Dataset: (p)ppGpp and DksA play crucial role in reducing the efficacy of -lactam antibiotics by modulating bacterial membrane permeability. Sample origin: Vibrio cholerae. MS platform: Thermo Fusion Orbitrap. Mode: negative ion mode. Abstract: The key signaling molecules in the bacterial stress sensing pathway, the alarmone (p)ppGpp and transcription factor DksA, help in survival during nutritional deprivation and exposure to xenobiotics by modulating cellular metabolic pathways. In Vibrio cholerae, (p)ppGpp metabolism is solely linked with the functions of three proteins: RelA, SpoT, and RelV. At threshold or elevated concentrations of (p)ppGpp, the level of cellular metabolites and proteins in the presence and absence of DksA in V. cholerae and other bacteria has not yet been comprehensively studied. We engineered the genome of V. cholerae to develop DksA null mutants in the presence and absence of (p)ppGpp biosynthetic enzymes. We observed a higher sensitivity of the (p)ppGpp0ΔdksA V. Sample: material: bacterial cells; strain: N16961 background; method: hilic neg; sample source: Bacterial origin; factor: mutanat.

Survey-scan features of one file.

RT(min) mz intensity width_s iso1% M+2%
6.82 281.0910 1.2e4 11 - -
6.82 391.0213 9.0e3 44 - -
6.82 248.9734 8.8e3 60 - -
6.82 488.8130 7.9e3 27 - -
6.82 330.8147 7.5e3 30 - -
6.82 462.7711 7.5e3 28 - -
6.82 560.7482 7.1e3 27 - -
6.82 352.9970 5.1e3 12 - -
6.82 232.8375 4.8e3 20 - -
6.82 220.8873 4.5e3 25 - -
6.82 382.8864 4.4e3 20 - -
6.82 378.8856 4.4e3 14 - -
6.85 118.9694 2.9e4 32 - -
6.85 273.0318 1.6e4 9 - -
6.85 251.0709 1.5e4 9 - -
6.85 486.8155 1.2e4 30 - -
6.85 526.7690 7.6e3 27 - -
6.85 262.8456 6.9e3 25 - -
6.85 123.0279 6.4e3 53 - -
6.85 143.9913 5.6e3 28 - -
6.85 508.7974 4.5e3 25 - -
6.88 176.8433 1.5e4 43 - -
6.88 642.1702 1.5e4 5 - -
6.88 178.8429 1.3e4 53 - -
6.88 328.8174 1.0e4 37 - -
6.88 124.0402 7.7e3 57 - -
6.88 87.0450 7.2e3 57 - -
6.88 215.0099 7.2e3 101 - -
6.88 257.2399 6.7e3 39 - -
6.88 466.8704 6.6e3 16 - -
6.88 140.9860 6.5e3 53 - -
6.88 360.8227 6.2e3 25 - -
6.88 608.8371 6.1e3 25 - -
6.88 127.0763 5.7e3 48 - -
6.88 225.1861 5.4e3 51 - -
6.88 264.8428 5.2e3 21 - -
6.88 344.8487 5.1e3 20 - -
6.88 390.2947 5.1e3 18 - -
6.88 123.0562 5.0e3 37 - -
6.88 136.9911 4.7e3 16 - -
6.91 189.0880 1.5e4 7 - -
6.91 334.8958 1.1e4 21 - -
6.91 494.8861 5.8e3 23 - -
6.91 241.1811 5.1e3 55 - -
6.91 360.9324 5.0e3 14 - -
6.91 458.9094 4.9e3 12 - -
6.91 141.0556 4.7e3 55 - -
6.91 434.8649 4.4e3 25 - -
6.94 725.2364 3.5e4 7 29 -
6.94 230.8403 8.3e3 16 - -
6.94 586.7905 7.7e3 21 - -
6.94 172.9578 7.4e3 23 - -
6.94 223.0201 5.4e3 20 - -
6.94 312.8487 5.3e3 12 - -
6.94 177.0920 5.0e3 41 - -
6.94 346.8460 4.9e3 21 - -
6.94 246.8717 4.5e3 18 - -
6.97 99.0062 2.8e4 28 - -
6.97 278.9293 2.8e4 27 - -
6.97 185.1183 1.5e4 126 - -
6.97 159.9652 1.2e4 35 - -
6.97 246.8142 9.9e3 27 - -
6.97 354.8594 8.3e3 21 - -
6.97 94.9804 8.2e3 25 - -
6.97 212.8741 6.8e3 18 - -
6.97 262.9553 6.3e3 30 - -
6.97 318.8644 5.6e3 12 - -
6.97 550.8136 5.5e3 20 - -
6.97 352.9192 4.6e3 11 - -
6.97 156.0665 4.5e3 18 - -
7.00 134.9255 1.4e4 19 - -
7.00 180.8400 9.5e3 46 - -
7.00 158.9116 7.9e3 41 - -
7.00 248.8115 6.8e3 25 - -
7.00 602.7644 6.2e3 27 - -
7.00 294.1793 6.2e3 39 - -
7.00 432.8727 6.1e3 23 - -
7.00 169.0869 4.8e3 34 - -
7.03 270.8588 3.6e4 23 - -
7.03 334.8384 2.6e4 9 - -
7.03 160.9492 2.4e4 9 - -
7.03 236.8613 2.3e4 9 - -
7.03 432.8154 2.3e4 12 - -
7.03 116.9594 1.8e4 14 - -
7.03 326.8252 1.6e4 14 - -
7.03 370.8334 1.6e4 16 - -
7.03 272.8562 1.5e4 25 - -
7.03 468.8104 1.5e4 12 - -
7.03 370.8151 1.4e4 12 - -
7.03 424.8023 1.1e4 9 - -
7.03 228.8481 9.5e3 18 - -
7.03 468.7923 7.2e3 14 - -
7.03 90.9357 6.9e3 18 - -
7.03 328.8227 6.9e3 11 - -
7.03 354.8202 6.1e3 7 - -
7.03 135.0311 5.2e3 11 - -
7.03 372.8125 4.8e3 16 - -
7.03 221.0667 4.5e3 30 - -
7.06 350.8697 4.6e4 11 - -
7.06 394.8595 3.8e4 11 - -
7.06 296.8825 3.4e4 12 - -
7.06 827.2678 2.6e4 7 - -
7.06 352.8678 1.3e4 14 - -
7.06 254.8907 1.3e4 11 - -
7.06 106.0409 1.1e4 48 - -
7.06 530.7925 1.1e4 9 - -
7.06 628.7701 1.0e4 9 - -
7.06 238.8770 7.7e3 9 - -
7.06 298.8806 6.6e3 9 - -
7.06 314.9804 6.2e3 9 - -
7.09 402.2724 3.4e4 12 - -
7.09 492.8370 3.0e4 9 - -
7.09 564.7900 2.0e4 9 - -
7.09 380.8628 1.6e4 7 - -
7.09 212.9574 1.4e4 9 - -
7.09 282.8857 1.1e4 9 - -
7.09 624.8109 1.1e4 14 - -
7.09 396.8577 1.0e4 9 - -
7.09 156.4703 9.8e3 9 - -
7.09 336.8540 9.6e3 7 - -
7.09 144.9544 9.4e3 9 - -
7.09 450.8451 9.0e3 7 - -
7.09 576.7984 8.2e3 7 - -
7.09 550.7743 6.2e3 7 - -
7.12 438.9044 5.4e4 7 - -
7.12 648.8556 5.4e4 7 - -
7.12 114.9802 5.4e4 11 - -
7.12 328.9007 5.4e4 7 - -
7.12 452.9015 5.3e4 7 - -
7.12 280.8876 5.0e4 11 - -
7.12 672.7960 5.0e4 7 - -
7.12 476.8416 4.6e4 9 - -
7.12 396.8940 3.6e4 7 - -
7.12 324.9137 3.4e4 7 - -
7.12 242.9505 3.3e4 7 - -
7.12 356.9413 3.3e4 7 - -
7.12 330.8980 3.2e4 7 - -
7.12 156.4686 3.1e4 5 - -
7.12 384.8671 3.1e4 9 - -
7.12 157.5156 3.0e4 5 - -
7.12 139.9755 3.0e4 9 - -
7.12 448.8466 2.9e4 9 - -
7.12 286.8901 2.8e4 12 - -
7.12 688.7907 2.6e4 7 - -
7.12 482.8441 2.5e4 9 - -
7.12 354.9247 2.5e4 7 - -
7.12 786.7675 2.4e4 5 - -
7.12 644.8008 2.3e4 7 - -
7.12 552.8763 2.2e4 7 - -
7.12 118.9306 2.2e4 21 - -
7.12 342.2511 1.7e4 9 - -
7.12 230.9236 1.7e4 9 - -
7.12 478.8396 1.7e4 7 - -
7.12 224.1657 1.6e4 28 - -
7.12 288.8875 1.5e4 12 - -
7.12 664.7648 1.5e4 9 - -
7.12 592.8297 1.3e4 7 - -
7.12 566.7875 1.3e4 9 - -
7.12 314.9308 1.1e4 7 - -
7.12 580.8214 7.8e3 7 - -
7.12 160.9679 6.9e3 11 - -
7.12 762.7418 6.4e3 7 - -
7.12 120.9277 6.0e3 27 - -
7.15 143.9704 2.0e4 7 - -
7.15 241.0849 1.7e4 7 - -
7.15 187.0014 1.1e4 7 - -
7.15 264.9610 1.1e4 11 - -
7.17 394.9358 4.2e4 5 - -
7.17 317.2198 9.5e3 9 - -
7.23 178.9726 4.8e4 18 - -
7.23 260.9760 3.3e4 21 - -
7.23 658.9557 2.7e4 7 - -
7.23 171.0274 2.0e4 25 - -
7.23 141.0423 1.2e4 7 - -
7.26 194.9887 5.2e4 23 - -
7.26 545.9728 4.2e4 21 - -
7.26 102.9567 3.1e4 26 - -
7.26 84.9905 2.8e4 30 - -
7.26 314.9691 2.6e4 11 - -
7.26 446.9639 2.6e4 21 - -
7.26 518.9674 2.4e4 9 - -
7.26 143.9912 2.0e4 11 - -
7.26 316.9842 2.0e4 12 - -
7.26 846.9796 1.8e4 12 - -
7.29 364.9610 4.3e4 11 - -
7.29 884.9573 3.5e4 19 - -
7.29 802.9536 3.0e4 19 - -
7.29 140.9750 2.9e4 23 - -
7.29 598.9549 2.7e4 14 - -
7.29 223.9086 2.4e4 19 - -
7.29 763.9649 2.4e4 19 - -
7.29 222.1365 2.4e4 19 - -
7.29 348.9664 2.3e4 21 - -
7.29 748.9460 2.3e4 12 - -
7.29 512.9722 2.2e4 16 - -
7.29 430.9690 2.2e4 16 - -
7.29 127.0190 2.0e4 12 - -
7.29 666.9430 1.8e4 7 - -
7.29 100.0095 1.2e4 9 - -
7.29 277.9953 1.2e4 7 - -
